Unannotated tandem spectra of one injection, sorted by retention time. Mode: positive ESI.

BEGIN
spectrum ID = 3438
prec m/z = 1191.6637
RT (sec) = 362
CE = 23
| m/z | Rel. Int. |
| --- | --- |
| 261.0286 | 34 |
| 321.0493 | 36 |
| 542.2999 | 224 |
| 780.5270 | 40 |
| 882.5593 | 31 |
| 884.6078 | 193 |
| 885.6081 | 35 |
| 900.5777 | 319 |
| 1173.6547 | 34 |
| 1191.6696 | 1000 |
END

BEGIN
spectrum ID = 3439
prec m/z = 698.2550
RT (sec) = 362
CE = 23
| m/z | Rel. Int. |
| --- | --- |
| 184.0731 | 1000 |
| 221.0840 | 220 |
| 224.0643 | 153 |
| 225.0426 | 180 |
| 239.0951 | 493 |
| 276.2233 | 132 |
| 295.1026 | 513 |
| 369.1216 | 489 |
| 552.3261 | 132 |
| 633.0570 | 138 |
END

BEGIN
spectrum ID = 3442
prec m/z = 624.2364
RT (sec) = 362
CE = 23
| m/z | Rel. Int. |
| --- | --- |
| 100.9505 | 540 |
| 102.9309 | 525 |
| 175.0528 | 500 |
| 239.0960 | 717 |
| 295.1033 | 1000 |
| 369.1211 | 544 |
| 371.4442 | 631 |
| 371.9913 | 561 |
| 400.1309 | 605 |
| 470.5042 | 615 |
END

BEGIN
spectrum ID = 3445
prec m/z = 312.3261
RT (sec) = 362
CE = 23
| m/z | Rel. Int. |
| --- | --- |
| 312.3259 | 1000 |
END

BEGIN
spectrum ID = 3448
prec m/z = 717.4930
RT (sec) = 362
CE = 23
| m/z | Rel. Int. |
| --- | --- |
| 157.0472 | 33 |
| 183.0627 | 1000 |
| 184.0732 | 229 |
| 214.0812 | 170 |
| 240.0776 | 64 |
| 377.1553 | 38 |
| 435.2343 | 40 |
| 451.2316 | 38 |
| 717.4908 | 151 |
END

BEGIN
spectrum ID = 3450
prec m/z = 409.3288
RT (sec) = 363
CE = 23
| m/z | Rel. Int. |
| --- | --- |
| 249.2738 | 5 |
| 409.3288 | 1000 |
END

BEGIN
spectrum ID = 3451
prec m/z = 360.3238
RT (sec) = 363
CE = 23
| m/z | Rel. Int. |
| --- | --- |
| 360.3236 | 1000 |
END

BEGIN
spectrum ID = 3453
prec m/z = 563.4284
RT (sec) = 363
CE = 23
| m/z | Rel. Int. |
| --- | --- |
| 563.4280 | 1000 |
END

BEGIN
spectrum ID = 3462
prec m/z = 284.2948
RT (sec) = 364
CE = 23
| m/z | Rel. Int. |
| --- | --- |
| 284.2946 | 1000 |
END

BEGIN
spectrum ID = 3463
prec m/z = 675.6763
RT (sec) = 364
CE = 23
| m/z | Rel. Int. |
| --- | --- |
| 82.9321 | 34 |
| 179.0966 | 34 |
| 184.0733 | 1000 |
| 185.0765 | 156 |
| 186.0779 | 59 |
| 216.8380 | 32 |
| 303.3053 | 64 |
| 321.3144 | 185 |
| 338.3418 | 779 |
| 456.7478 | 31 |
END

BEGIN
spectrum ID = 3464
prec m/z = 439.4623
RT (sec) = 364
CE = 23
| m/z | Rel. Int. |
| --- | --- |
| 93.2111 | 854 |
| 126.9155 | 842 |
| 177.5814 | 929 |
| 378.7500 | 1000 |
END

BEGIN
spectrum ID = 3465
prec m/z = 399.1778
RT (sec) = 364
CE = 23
| m/z | Rel. Int. |
| --- | --- |
| 57.0700 | 16 |
| 81.0698 | 11 |
| 116.1070 | 21 |
| 127.1117 | 10 |
| 128.1151 | 19 |
| 134.1174 | 22 |
| 156.1459 | 9 |
| 380.3527 | 18 |
| 381.3571 | 20 |
| 399.1777 | 1000 |
END

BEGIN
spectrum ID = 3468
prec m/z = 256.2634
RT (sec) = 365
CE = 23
| m/z | Rel. Int. |
| --- | --- |
| 256.2632 | 1000 |
END

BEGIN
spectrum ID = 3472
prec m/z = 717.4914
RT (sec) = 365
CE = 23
| m/z | Rel. Int. |
| --- | --- |
| 184.0733 | 1000 |
| 185.0769 | 53 |
END

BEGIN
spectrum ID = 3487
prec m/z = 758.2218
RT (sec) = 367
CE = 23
| m/z | Rel. Int. |
| --- | --- |
| 184.0732 | 728 |
| 221.0845 | 173 |
| 239.0948 | 183 |
| 281.0509 | 352 |
| 299.0617 | 1000 |
| 355.0695 | 389 |
| 359.0288 | 338 |
| 415.0360 | 375 |
| 429.0885 | 608 |
| 503.1072 | 503 |
END

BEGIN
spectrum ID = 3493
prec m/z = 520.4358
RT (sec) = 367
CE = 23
| m/z | Rel. Int. |
| --- | --- |
| 96.0764 | 765 |
| 120.0343 | 528 |
| 234.1913 | 556 |
| 264.2696 | 1000 |
| 307.9623 | 553 |
| 520.4286 | 757 |
END

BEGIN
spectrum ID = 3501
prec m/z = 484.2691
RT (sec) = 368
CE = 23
| m/z | Rel. Int. |
| --- | --- |
| 89.0597 | 106 |
| 112.1290 | 135 |
| 138.1434 | 101 |
| 399.1795 | 192 |
| 457.1022 | 114 |
| 467.3555 | 148 |
| 484.2747 | 1000 |
END

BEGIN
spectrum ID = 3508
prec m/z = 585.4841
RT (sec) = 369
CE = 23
| m/z | Rel. Int. |
| --- | --- |
| 89.0598 | 1000 |
| 123.1053 | 343 |
| 133.0858 | 880 |
| 291.8657 | 333 |
| 348.9892 | 412 |
| 397.3305 | 435 |
| 425.3618 | 480 |
| 569.4304 | 342 |
END

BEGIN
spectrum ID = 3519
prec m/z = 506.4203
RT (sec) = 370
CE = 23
| m/z | Rel. Int. |
| --- | --- |
| 119.8761 | 1000 |
| 239.9352 | 892 |
| 302.0102 | 777 |
| 310.2929 | 752 |
| 315.1944 | 865 |
| 377.9980 | 816 |
END

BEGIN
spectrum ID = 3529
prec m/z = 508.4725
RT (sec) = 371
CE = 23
| m/z | Rel. Int. |
| --- | --- |
| 60.0445 | 125 |
| 95.0857 | 166 |
| 109.1015 | 145 |
| 235.2061 | 346 |
| 245.2263 | 361 |
| 252.2325 | 366 |
| 263.2373 | 625 |
| 280.2638 | 708 |
| 298.2743 | 321 |
| 508.4763 | 1000 |
END

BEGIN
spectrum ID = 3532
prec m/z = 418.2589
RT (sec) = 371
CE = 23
| m/z | Rel. Int. |
| --- | --- |
| 50.8474 | 1000 |
| 56.0013 | 862 |
| 60.6096 | 847 |
| 64.5392 | 716 |
| 73.5749 | 833 |
| 93.6512 | 959 |
| 128.7390 | 764 |
| 167.2608 | 820 |
| 311.5810 | 918 |
END

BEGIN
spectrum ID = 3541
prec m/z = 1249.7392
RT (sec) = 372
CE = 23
| m/z | Rel. Int. |
| --- | --- |
| 1249.7386 | 1000 |
END

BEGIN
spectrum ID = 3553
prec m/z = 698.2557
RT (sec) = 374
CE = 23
| m/z | Rel. Int. |
| --- | --- |
| 86.0963 | 85 |
| 146.9820 | 338 |
| 184.0735 | 202 |
| 221.0847 | 221 |
| 239.0952 | 205 |
| 295.1036 | 230 |
| 369.1217 | 176 |
| 493.4253 | 152 |
| 515.4066 | 683 |
| 639.3995 | 1000 |
END

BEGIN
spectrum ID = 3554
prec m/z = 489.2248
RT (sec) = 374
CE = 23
| m/z | Rel. Int. |
| --- | --- |
| 227.2772 | 23 |
| 239.2276 | 26 |
| 377.1876 | 428 |
| 433.2498 | 527 |
| 489.2251 | 1000 |
END

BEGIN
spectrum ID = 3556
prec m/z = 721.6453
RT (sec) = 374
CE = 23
| m/z | Rel. Int. |
| --- | --- |
| 163.2023 | 9 |
| 184.0733 | 340 |
| 185.0767 | 10 |
| 234.2712 | 9 |
| 318.7434 | 7 |
| 380.3156 | 19 |
| 467.3604 | 27 |
| 663.3968 | 14 |
| 703.5724 | 17 |
| 721.6447 | 1000 |
END

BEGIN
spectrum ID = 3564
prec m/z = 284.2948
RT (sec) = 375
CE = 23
| m/z | Rel. Int. |
| --- | --- |
| 284.2946 | 1000 |
END

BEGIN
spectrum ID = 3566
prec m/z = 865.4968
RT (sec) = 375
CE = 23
| m/z | Rel. Int. |
| --- | --- |
| 463.2189 | 6 |
| 509.2039 | 7 |
| 797.5481 | 6 |
| 865.4959 | 1000 |
END

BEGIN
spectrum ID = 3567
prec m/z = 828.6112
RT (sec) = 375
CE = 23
| m/z | Rel. Int. |
| --- | --- |
| 184.0732 | 1000 |
| 207.9977 | 22 |
| 643.5269 | 22 |
| 645.5315 | 29 |
| 769.5256 | 34 |
| 810.6002 | 88 |
| 828.6071 | 333 |
END

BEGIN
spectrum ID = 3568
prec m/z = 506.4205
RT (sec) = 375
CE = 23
| m/z | Rel. Int. |
| --- | --- |
| 57.9643 | 810 |
| 81.0371 | 1000 |
| 104.1349 | 751 |
| 104.8760 | 783 |
| 105.8518 | 756 |
| 171.0592 | 966 |
| 185.9197 | 782 |
| 372.2888 | 796 |
| 414.7721 | 801 |
| 461.7243 | 838 |
END

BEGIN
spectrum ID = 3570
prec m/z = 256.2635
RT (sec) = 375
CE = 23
| m/z | Rel. Int. |
| --- | --- |
| 256.2632 | 1000 |
END

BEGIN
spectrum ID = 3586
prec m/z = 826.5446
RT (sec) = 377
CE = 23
| m/z | Rel. Int. |
| --- | --- |
| 87.0439 | 24 |
| 184.0732 | 1000 |
| 185.0767 | 33 |
| 559.3832 | 29 |
| 643.5266 | 301 |
| 767.4397 | 30 |
| 767.5195 | 431 |
| 808.5831 | 147 |
END

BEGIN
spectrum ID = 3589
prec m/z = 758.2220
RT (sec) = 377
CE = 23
| m/z | Rel. Int. |
| --- | --- |
| 184.0732 | 429 |
| 239.0944 | 211 |
| 281.0508 | 350 |
| 299.0617 | 1000 |
| 355.0696 | 435 |
| 359.0285 | 325 |
| 415.0365 | 412 |
| 429.0886 | 647 |
| 503.1073 | 575 |
| 617.5129 | 232 |
END

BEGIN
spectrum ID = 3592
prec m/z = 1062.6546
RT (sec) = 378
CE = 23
| m/z | Rel. Int. |
| --- | --- |
| 949.4491 | 6 |
| 1062.6543 | 1000 |
END

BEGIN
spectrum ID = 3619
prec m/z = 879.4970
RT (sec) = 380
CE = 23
| m/z | Rel. Int. |
| --- | --- |
| 184.0733 | 10 |
| 286.9902 | 198 |
| 304.9989 | 6 |
| 575.5002 | 7 |
| 597.2406 | 10 |
| 697.5259 | 7 |
| 879.4966 | 1000 |
END

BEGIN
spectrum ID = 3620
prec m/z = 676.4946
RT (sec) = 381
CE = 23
| m/z | Rel. Int. |
| --- | --- |
| 184.0732 | 1000 |
| 185.0769 | 124 |
END

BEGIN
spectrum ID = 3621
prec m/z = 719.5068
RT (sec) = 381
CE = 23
| m/z | Rel. Int. |
| --- | --- |
| 157.0480 | 23 |
| 183.0629 | 553 |
| 184.0733 | 1000 |
| 185.0770 | 37 |
| 214.0814 | 95 |
| 242.1258 | 20 |
| 517.4460 | 21 |
| 540.4751 | 22 |
| 616.4095 | 22 |
END

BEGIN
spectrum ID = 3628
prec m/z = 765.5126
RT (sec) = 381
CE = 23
| m/z | Rel. Int. |
| --- | --- |
| 184.0729 | 174 |
| 185.0776 | 22 |
| 514.4600 | 34 |
| 638.4515 | 456 |
| 639.4575 | 23 |
| 697.5246 | 1000 |
| 698.5262 | 24 |
END

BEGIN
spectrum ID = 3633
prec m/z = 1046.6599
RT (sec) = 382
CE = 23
| m/z | Rel. Int. |
| --- | --- |
| 884.6036 | 6 |
| 1046.6594 | 1000 |
END

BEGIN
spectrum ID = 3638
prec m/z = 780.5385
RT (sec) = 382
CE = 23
| m/z | Rel. Int. |
| --- | --- |
| 184.0733 | 1000 |
| 222.0881 | 80 |
| 341.1254 | 37 |
| 354.1313 | 43 |
| 537.3433 | 38 |
| 550.3503 | 56 |
| 639.4995 | 28 |
| 650.4413 | 39 |
| 712.4901 | 51 |
| 780.5402 | 34 |
END

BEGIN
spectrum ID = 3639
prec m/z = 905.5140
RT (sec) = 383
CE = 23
| m/z | Rel. Int. |
| --- | --- |
| 184.0734 | 83 |
| 283.0189 | 484 |
| 286.9900 | 38 |
| 287.9930 | 24 |
| 429.0901 | 24 |
| 623.5006 | 107 |
| 645.4844 | 354 |
| 645.5442 | 48 |
| 663.4976 | 32 |
| 905.5061 | 1000 |
END

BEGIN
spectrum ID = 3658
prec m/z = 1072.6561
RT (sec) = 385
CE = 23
| m/z | Rel. Int. |
| --- | --- |
| 114.9372 | 6 |
| 499.7094 | 5 |
| 700.4849 | 11 |
| 987.5637 | 6 |
| 1054.6539 | 24 |
| 1072.6566 | 1000 |
END

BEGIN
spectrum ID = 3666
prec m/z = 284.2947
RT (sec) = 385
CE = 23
| m/z | Rel. Int. |
| --- | --- |
| 284.2946 | 1000 |
END

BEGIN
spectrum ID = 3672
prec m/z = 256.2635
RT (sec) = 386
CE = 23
| m/z | Rel. Int. |
| --- | --- |
| 256.2633 | 1000 |
END

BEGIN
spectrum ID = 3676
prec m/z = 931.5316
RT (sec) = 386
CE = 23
| m/z | Rel. Int. |
| --- | --- |
| 283.0188 | 543 |
| 286.9909 | 76 |
| 287.9931 | 21 |
| 649.5172 | 136 |
| 650.5191 | 12 |
| 671.4999 | 392 |
| 672.5049 | 30 |
| 689.5101 | 14 |
| 723.5394 | 18 |
| 931.5240 | 1000 |
END

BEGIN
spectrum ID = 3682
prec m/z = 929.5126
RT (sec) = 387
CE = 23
| m/z | Rel. Int. |
| --- | --- |
| 286.9902 | 213 |
| 305.0002 | 6 |
| 625.5178 | 5 |
| 665.5158 | 6 |
| 929.5118 | 1000 |
END

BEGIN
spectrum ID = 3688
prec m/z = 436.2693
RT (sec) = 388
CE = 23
| m/z | Rel. Int. |
| --- | --- |
| 192.1572 | 1000 |
| 266.1037 | 822 |
| 317.8300 | 868 |
| 357.8392 | 963 |
END

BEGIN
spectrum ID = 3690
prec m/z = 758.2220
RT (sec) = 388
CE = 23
| m/z | Rel. Int. |
| --- | --- |
| 184.0733 | 425 |
| 207.9981 | 243 |
| 281.0505 | 281 |
| 299.0617 | 1000 |
| 355.0700 | 397 |
| 359.0285 | 382 |
| 415.0362 | 337 |
| 429.0886 | 641 |
| 503.1074 | 606 |
| 700.4884 | 227 |
END

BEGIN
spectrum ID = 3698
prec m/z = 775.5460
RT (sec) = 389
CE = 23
| m/z | Rel. Int. |
| --- | --- |
| 184.0732 | 1000 |
| 185.0768 | 96 |
| 339.2891 | 294 |
| 603.5375 | 20 |
| 716.4350 | 26 |
END

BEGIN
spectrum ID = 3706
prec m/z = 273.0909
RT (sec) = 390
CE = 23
| m/z | Rel. Int. |
| --- | --- |
| 96.9035 | 6 |
| 273.0909 | 1000 |
END

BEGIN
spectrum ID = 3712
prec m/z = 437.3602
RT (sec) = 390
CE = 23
| m/z | Rel. Int. |
| --- | --- |
| 55.0620 | 11 |
| 89.0594 | 15 |
| 104.0771 | 12 |
| 142.0381 | 10 |
| 212.0197 | 12 |
| 258.2002 | 12 |
| 364.0786 | 14 |
| 437.3599 | 1000 |
END

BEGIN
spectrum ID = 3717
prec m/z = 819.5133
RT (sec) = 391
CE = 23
| m/z | Rel. Int. |
| --- | --- |
| 184.0734 | 30 |
| 463.2200 | 7 |
| 481.2320 | 8 |
| 692.4315 | 7 |
| 751.5095 | 18 |
| 819.5117 | 1000 |
END

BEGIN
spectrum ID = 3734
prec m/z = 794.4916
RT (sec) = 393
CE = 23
| m/z | Rel. Int. |
| --- | --- |
| 86.0965 | 23 |
| 146.9816 | 22 |
| 184.0733 | 99 |
| 543.4382 | 61 |
| 667.4304 | 264 |
| 726.5035 | 1000 |
| 727.5077 | 40 |
END

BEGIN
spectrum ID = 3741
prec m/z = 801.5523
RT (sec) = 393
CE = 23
| m/z | Rel. Int. |
| --- | --- |
| 146.9814 | 24 |
| 184.0732 | 1000 |
| 185.0774 | 55 |
| 202.0656 | 25 |
| 219.1744 | 642 |
| 618.4544 | 124 |
| 726.5020 | 22 |
| 741.5538 | 37 |
| 742.4483 | 158 |
END

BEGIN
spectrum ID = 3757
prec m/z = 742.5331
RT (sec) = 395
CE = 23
| m/z | Rel. Int. |
| --- | --- |
| 86.0965 | 33 |
| 162.9556 | 22 |
| 184.0732 | 1000 |
| 559.4883 | 53 |
| 682.4785 | 39 |
| 683.4067 | 96 |
| 683.4827 | 328 |
END

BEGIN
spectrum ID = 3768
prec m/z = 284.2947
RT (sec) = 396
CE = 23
| m/z | Rel. Int. |
| --- | --- |
| 284.2946 | 1000 |
END

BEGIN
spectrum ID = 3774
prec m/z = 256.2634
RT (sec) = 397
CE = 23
| m/z | Rel. Int. |
| --- | --- |
| 256.2633 | 1000 |
END

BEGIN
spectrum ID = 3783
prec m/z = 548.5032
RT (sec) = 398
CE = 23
| m/z | Rel. Int. |
| --- | --- |
| 81.0697 | 630 |
| 121.0479 | 417 |
| 237.2212 | 1000 |
| 238.2250 | 494 |
| 301.9969 | 445 |
| 374.9590 | 576 |
END

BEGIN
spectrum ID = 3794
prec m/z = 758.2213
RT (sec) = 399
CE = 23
| m/z | Rel. Int. |
| --- | --- |
| 184.0733 | 1000 |
| 281.0510 | 196 |
| 299.0617 | 536 |
| 355.0702 | 267 |
| 359.0285 | 205 |
| 415.0364 | 297 |
| 429.0885 | 359 |
| 503.1072 | 335 |
| 617.4542 | 290 |
| 715.4306 | 249 |
END

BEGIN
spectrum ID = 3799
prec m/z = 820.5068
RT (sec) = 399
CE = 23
| m/z | Rel. Int. |
| --- | --- |
| 86.0964 | 23 |
| 146.9818 | 25 |
| 184.0732 | 78 |
| 569.4534 | 81 |
| 693.4461 | 289 |
| 752.5196 | 1000 |
| 753.5214 | 37 |
| 820.5145 | 69 |
END

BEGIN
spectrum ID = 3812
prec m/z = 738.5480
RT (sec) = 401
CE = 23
| m/z | Rel. Int. |
| --- | --- |
| 86.0964 | 5 |
| 146.9818 | 7 |
| 184.0732 | 58 |
| 555.4388 | 25 |
| 555.4909 | 8 |
| 597.4822 | 28 |
| 679.4236 | 27 |
| 679.4934 | 24 |
| 738.5494 | 1000 |
END

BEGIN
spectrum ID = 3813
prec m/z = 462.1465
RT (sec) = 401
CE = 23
| m/z | Rel. Int. |
| --- | --- |
| 72.4705 | 1000 |
| 77.0511 | 783 |
| 85.5288 | 812 |
| 88.7036 | 790 |
| 103.1733 | 819 |
| 112.0419 | 883 |
| 139.9786 | 858 |
| 215.6067 | 776 |
| 245.3360 | 780 |
| 247.6735 | 775 |
END

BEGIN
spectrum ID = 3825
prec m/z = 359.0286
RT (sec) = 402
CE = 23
| m/z | Rel. Int. |
| --- | --- |
| 137.9330 | 21 |
| 175.1809 | 24 |
| 319.6935 | 26 |
| 341.0177 | 302 |
| 344.9766 | 45 |
| 359.0290 | 1000 |
END

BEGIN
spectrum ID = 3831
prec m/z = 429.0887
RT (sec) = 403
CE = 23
| m/z | Rel. Int. |
| --- | --- |
| 73.0468 | 121 |
| 91.0573 | 95 |
| 149.0448 | 71 |
| 167.0554 | 68 |
| 168.0543 | 21 |
| 341.0176 | 85 |
| 342.0182 | 277 |
| 359.0285 | 307 |
| 360.0288 | 1000 |
| 361.0263 | 53 |
END

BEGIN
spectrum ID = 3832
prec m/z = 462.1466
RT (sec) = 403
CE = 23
| m/z | Rel. Int. |
| --- | --- |
| 54.3857 | 1000 |
| 61.6781 | 801 |
| 94.2090 | 761 |
| 99.1009 | 724 |
| 106.6711 | 726 |
| 107.7444 | 769 |
| 133.8389 | 749 |
| 158.6284 | 903 |
| 201.4218 | 752 |
| 224.6615 | 850 |
END

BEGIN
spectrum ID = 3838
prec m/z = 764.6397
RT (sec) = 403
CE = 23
| m/z | Rel. Int. |
| --- | --- |
| 184.0733 | 25 |
| 482.3837 | 10 |
| 500.3941 | 46 |
| 579.5259 | 16 |
| 581.4539 | 9 |
| 622.4894 | 6 |
| 623.4944 | 47 |
| 705.4460 | 9 |
| 764.6393 | 1000 |
END

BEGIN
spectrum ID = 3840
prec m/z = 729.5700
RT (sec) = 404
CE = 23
| m/z | Rel. Int. |
| --- | --- |
| 184.0732 | 1000 |
| 711.5609 | 351 |
END

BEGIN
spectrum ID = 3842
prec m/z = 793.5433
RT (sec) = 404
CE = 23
| m/z | Rel. Int. |
| --- | --- |
| 86.0964 | 30 |
| 184.0733 | 367 |
| 185.0768 | 42 |
| 542.4903 | 49 |
| 666.4828 | 510 |
| 667.4849 | 25 |
| 725.5563 | 1000 |
| 726.5610 | 34 |
END

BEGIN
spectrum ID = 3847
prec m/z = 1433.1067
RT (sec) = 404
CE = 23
| m/z | Rel. Int. |
| --- | --- |
| 184.0732 | 1000 |
| 666.4808 | 22 |
| 703.5740 | 179 |
| 725.5529 | 24 |
| 730.5375 | 308 |
| 731.5408 | 24 |
| 913.6050 | 55 |
| 1415.1321 | 36 |
| 1433.1055 | 146 |
END

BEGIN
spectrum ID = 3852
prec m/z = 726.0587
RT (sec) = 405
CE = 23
| m/z | Rel. Int. |
| --- | --- |
| 86.0964 | 83 |
| 542.4901 | 299 |
| 543.4932 | 94 |
| 666.4827 | 1000 |
| 667.4861 | 384 |
END

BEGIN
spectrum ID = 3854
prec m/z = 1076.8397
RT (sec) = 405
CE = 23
| m/z | Rel. Int. |
| --- | --- |
| 542.4909 | 42 |
| 666.4828 | 295 |
| 667.4862 | 106 |
| 725.5562 | 1000 |
| 726.5596 | 379 |
| 727.5638 | 46 |
END

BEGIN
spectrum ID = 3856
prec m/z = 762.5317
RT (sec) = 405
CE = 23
| m/z | Rel. Int. |
| --- | --- |
| 184.0733 | 141 |
| 577.5189 | 1000 |
| 578.5217 | 42 |
| 621.4872 | 930 |
| 622.4913 | 49 |
END

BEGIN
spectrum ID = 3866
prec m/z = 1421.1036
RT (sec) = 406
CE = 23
| m/z | Rel. Int. |
| --- | --- |
| 184.0732 | 1000 |
| 666.4831 | 25 |
| 703.5743 | 207 |
| 718.5370 | 304 |
| 725.5566 | 39 |
| 726.5581 | 23 |
| 901.6055 | 49 |
| 1421.1049 | 172 |
END

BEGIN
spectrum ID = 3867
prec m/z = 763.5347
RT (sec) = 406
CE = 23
| m/z | Rel. Int. |
| --- | --- |
| 184.0733 | 101 |
| 577.5182 | 114 |
| 578.5220 | 1000 |
| 579.5247 | 29 |
| 621.4881 | 39 |
| 622.4904 | 590 |
END

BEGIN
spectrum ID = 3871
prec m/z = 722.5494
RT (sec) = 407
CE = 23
| m/z | Rel. Int. |
| --- | --- |
| 184.0732 | 192 |
| 185.0769 | 37 |
| 186.0778 | 24 |
| 462.7968 | 24 |
| 463.2984 | 13 |
| 502.4964 | 12 |
| 520.5084 | 56 |
| 693.0115 | 174 |
| 693.5128 | 113 |
| 722.5487 | 1000 |
END

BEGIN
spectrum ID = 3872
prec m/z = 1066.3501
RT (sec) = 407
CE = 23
| m/z | Rel. Int. |
| --- | --- |
| 184.0733 | 1000 |
| 542.4932 | 79 |
| 601.5191 | 235 |
| 666.4849 | 236 |
| 703.5760 | 140 |
| 714.5594 | 210 |
| 715.0637 | 203 |
| 725.5564 | 591 |
| 726.5602 | 256 |
| 1066.3433 | 304 |
END

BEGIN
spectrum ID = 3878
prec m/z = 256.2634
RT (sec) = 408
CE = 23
| m/z | Rel. Int. |
| --- | --- |
| 256.1855 | 9 |
| 256.2633 | 1000 |
END

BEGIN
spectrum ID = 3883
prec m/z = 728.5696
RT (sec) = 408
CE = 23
| m/z | Rel. Int. |
| --- | --- |
| 86.0964 | 136 |
| 146.9818 | 347 |
| 184.0734 | 393 |
| 523.4717 | 156 |
| 545.4539 | 540 |
| 668.4885 | 52 |
| 669.4421 | 1000 |
| 670.4469 | 60 |
| 710.5641 | 537 |
| 711.5612 | 232 |
END

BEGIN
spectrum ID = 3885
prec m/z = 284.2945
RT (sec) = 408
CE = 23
| m/z | Rel. Int. |
| --- | --- |
| 284.2946 | 1000 |
END

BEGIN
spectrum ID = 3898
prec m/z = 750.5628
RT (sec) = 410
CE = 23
| m/z | Rel. Int. |
| --- | --- |
| 184.0733 | 1000 |
| 565.5178 | 33 |
| 609.4873 | 178 |
| 750.5640 | 840 |
END

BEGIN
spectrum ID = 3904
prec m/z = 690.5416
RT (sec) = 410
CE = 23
| m/z | Rel. Int. |
| --- | --- |
| 184.0733 | 1000 |
| 185.0768 | 23 |
| 549.4824 | 26 |
| 690.5439 | 207 |
END

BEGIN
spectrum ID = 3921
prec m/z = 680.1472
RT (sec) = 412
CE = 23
| m/z | Rel. Int. |
| --- | --- |
| 83.9608 | 31 |
| 166.1976 | 31 |
| 184.0732 | 1000 |
| 185.0767 | 165 |
| 267.1779 | 34 |
| 422.0518 | 34 |
END

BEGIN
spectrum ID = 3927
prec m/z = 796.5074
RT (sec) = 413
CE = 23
| m/z | Rel. Int. |
| --- | --- |
| 146.9815 | 33 |
| 184.0733 | 49 |
| 545.4539 | 54 |
| 669.4459 | 267 |
| 728.5193 | 1000 |
| 729.5233 | 37 |
END

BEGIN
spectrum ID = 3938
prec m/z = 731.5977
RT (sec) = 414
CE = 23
| m/z | Rel. Int. |
| --- | --- |
| 184.0733 | 1000 |
| 185.0770 | 97 |
END

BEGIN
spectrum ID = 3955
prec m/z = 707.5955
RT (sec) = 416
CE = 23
| m/z | Rel. Int. |
| --- | --- |
| 184.0731 | 1000 |
| 185.0769 | 167 |
END

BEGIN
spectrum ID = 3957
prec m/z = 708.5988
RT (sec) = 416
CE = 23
| m/z | Rel. Int. |
| --- | --- |
| 184.0732 | 1000 |
| 185.0769 | 299 |
| 186.0776 | 143 |
END

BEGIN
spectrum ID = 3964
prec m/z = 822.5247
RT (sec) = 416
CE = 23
| m/z | Rel. Int. |
| --- | --- |
| 146.9818 | 20 |
| 184.0732 | 41 |
| 571.4687 | 60 |
| 637.5193 | 23 |
| 695.4620 | 260 |
| 754.5352 | 1000 |
| 755.5373 | 48 |
END

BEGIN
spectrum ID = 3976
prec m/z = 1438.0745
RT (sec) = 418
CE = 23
| m/z | Rel. Int. |
| --- | --- |
| 184.0732 | 1000 |
| 185.0770 | 36 |
| 705.5901 | 73 |
| 706.5336 | 231 |
| 706.5956 | 32 |
| 732.5533 | 388 |
| 733.5569 | 120 |
| 915.6200 | 21 |
END

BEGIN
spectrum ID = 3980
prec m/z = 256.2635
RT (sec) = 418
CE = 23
| m/z | Rel. Int. |
| --- | --- |
| 256.1851 | 7 |
| 256.2633 | 1000 |
END

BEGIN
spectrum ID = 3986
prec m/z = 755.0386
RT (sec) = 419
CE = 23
| m/z | Rel. Int. |
| --- | --- |
| 86.0964 | 134 |
| 146.9817 | 335 |
| 184.0733 | 49 |
| 549.4874 | 147 |
| 550.4905 | 40 |
| 571.4693 | 612 |
| 572.4727 | 215 |
| 695.4619 | 1000 |
| 696.4651 | 406 |
END

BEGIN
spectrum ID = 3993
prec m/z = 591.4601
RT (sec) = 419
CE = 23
| m/z | Rel. Int. |
| --- | --- |
| 591.4591 | 1000 |
| 591.5314 | 102 |
END

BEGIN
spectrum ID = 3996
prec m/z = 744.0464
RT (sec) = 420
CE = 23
| m/z | Rel. Int. |
| --- | --- |
| 184.0732 | 1000 |
| 684.4655 | 20 |
END

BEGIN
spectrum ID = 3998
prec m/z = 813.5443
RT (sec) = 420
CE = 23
| m/z | Rel. Int. |
| --- | --- |
| 184.0734 | 62 |
| 341.3050 | 134 |
| 342.3087 | 74 |
| 627.5339 | 115 |
| 628.5376 | 1000 |
| 629.5512 | 29 |
| 696.4645 | 44 |
| 754.5372 | 42 |
| 755.5392 | 217 |
END

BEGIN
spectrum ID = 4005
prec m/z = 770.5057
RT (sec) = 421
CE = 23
| m/z | Rel. Int. |
| --- | --- |
| 162.9557 | 45 |
| 184.0732 | 1000 |
| 711.4356 | 151 |
| 770.5023 | 75 |
END

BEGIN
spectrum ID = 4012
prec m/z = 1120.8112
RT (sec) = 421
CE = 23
| m/z | Rel. Int. |
| --- | --- |
| 571.4690 | 66 |
| 572.4717 | 24 |
| 695.4623 | 228 |
| 696.4647 | 70 |
| 754.5352 | 1000 |
| 755.5387 | 406 |
| 756.5413 | 72 |
| 780.5513 | 21 |
END

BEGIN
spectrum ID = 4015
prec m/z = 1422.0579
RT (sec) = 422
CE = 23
| m/z | Rel. Int. |
| --- | --- |
| 184.0732 | 887 |
| 202.0887 | 30 |
| 604.6016 | 23 |
| 695.4636 | 50 |
| 732.5530 | 1000 |
| 733.5593 | 74 |
| 754.5350 | 107 |
| 755.5380 | 40 |
| 1066.2274 | 21 |
| 1097.2610 | 24 |
END

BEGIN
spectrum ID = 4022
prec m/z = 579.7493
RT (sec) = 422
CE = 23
| m/z | Rel. Int. |
| --- | --- |
| 64.0207 | 968 |
| 116.0376 | 793 |
| 145.0540 | 879 |
| 220.0549 | 884 |
| 237.7655 | 974 |
| 281.9103 | 919 |
| 428.1453 | 841 |
| 445.7036 | 1000 |
END

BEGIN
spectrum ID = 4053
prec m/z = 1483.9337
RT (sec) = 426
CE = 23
| m/z | Rel. Int. |
| --- | --- |
| 184.0733 | 1000 |
| 186.0767 | 308 |
| 274.0930 | 167 |
| 366.1405 | 273 |
| 630.6191 | 673 |
| 720.5541 | 702 |
| 780.5525 | 129 |
| 792.6683 | 236 |
| 1157.8024 | 176 |
| 1448.8970 | 195 |
END

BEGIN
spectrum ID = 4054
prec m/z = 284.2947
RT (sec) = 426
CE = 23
| m/z | Rel. Int. |
| --- | --- |
| 284.2946 | 1000 |
END

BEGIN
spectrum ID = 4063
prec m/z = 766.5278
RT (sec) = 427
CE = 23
| m/z | Rel. Int. |
| --- | --- |
| 184.0732 | 213 |
| 623.5032 | 71 |
| 624.5057 | 139 |
| 625.5096 | 1000 |
END

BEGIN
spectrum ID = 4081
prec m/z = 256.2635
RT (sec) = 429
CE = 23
| m/z | Rel. Int. |
| --- | --- |
| 256.2633 | 1000 |
END

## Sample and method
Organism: Homo sapiens
Instrument: Thermo Orbitrap Exploris 240
Material: cultured fibroblast cells
Time: 24 hours post infection
Strain: HFF-hTERT fibroblasts
Treatment: mock infection
Sample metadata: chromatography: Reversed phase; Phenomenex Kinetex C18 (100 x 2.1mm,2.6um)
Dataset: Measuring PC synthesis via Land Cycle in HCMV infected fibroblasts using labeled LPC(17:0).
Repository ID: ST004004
